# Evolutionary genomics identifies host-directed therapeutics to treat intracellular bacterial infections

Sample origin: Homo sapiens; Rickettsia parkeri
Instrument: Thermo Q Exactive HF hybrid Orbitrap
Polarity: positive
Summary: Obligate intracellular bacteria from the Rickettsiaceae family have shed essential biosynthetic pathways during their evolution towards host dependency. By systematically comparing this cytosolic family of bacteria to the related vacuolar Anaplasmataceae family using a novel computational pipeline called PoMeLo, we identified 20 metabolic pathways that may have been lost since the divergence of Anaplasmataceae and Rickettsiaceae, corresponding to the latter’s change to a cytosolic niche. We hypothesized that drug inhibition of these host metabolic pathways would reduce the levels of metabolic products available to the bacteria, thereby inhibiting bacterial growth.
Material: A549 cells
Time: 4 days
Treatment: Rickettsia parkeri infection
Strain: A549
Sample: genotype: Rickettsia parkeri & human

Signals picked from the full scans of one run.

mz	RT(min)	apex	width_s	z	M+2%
211.133	1.10	1.3e6	7	1	-
200.164	1.10	1.2e6	3	-	-
169.086	1.10	8.6e5	3	-	-
199.188	1.10	8.3e5	251	-	-
390.136	1.10	3.7e5	2	-	-
137.096	1.10	3.5e5	6	-	-
337.124	1.10	3.4e5	3	-	-
268.175	1.10	3.0e5	2	-	-
195.138	1.10	2.9e5	6	-	-
307.211	1.10	2.5e5	2	-	-
331.002	1.10	2.5e5	19	-	-
196.159	1.10	2.4e5	5	-	-
644.317	1.10	2.3e5	2	-	-
121.101	1.10	2.3e5	4	-	-
178.035	1.11	1.8e6	2	-	-
262.165	1.11	1.6e6	2	1	-
220.133	1.11	1.3e6	2	-	-
208.154	1.11	1.2e6	4	-	-
229.143	1.11	8.8e5	2	-	-
246.170	1.11	8.4e5	4	-	-
227.128	1.11	7.7e5	4	-	-
324.201	1.11	7.1e5	4	-	-
245.138	1.11	5.5e5	3	-	-
116.107	1.11	4.9e5	6	-	-
247.154	1.11	3.8e5	3	-	-
282.191	1.11	3.5e5	5	-	-
334.186	1.11	3.4e5	6	-	-
179.064	1.11	3.0e5	2	-	-
280.139	1.11	1.8e6	2	-	-
238.128	1.11	1.5e6	3	-	-
263.113	1.11	8.0e5	2	-	-
413.993	1.11	7.0e5	3	-	-
221.102	1.11	6.0e5	2	-	-
205.064	1.11	5.9e5	2	-	-
140.071	1.11	5.2e5	2	-	-
194.096	1.11	4.3e5	3	-	-
318.191	1.11	4.2e5	8	-	-
98.060	1.11	3.9e5	3	-	-
235.154	1.11	3.6e5	4	-	-
217.107	1.11	3.4e5	6	-	-
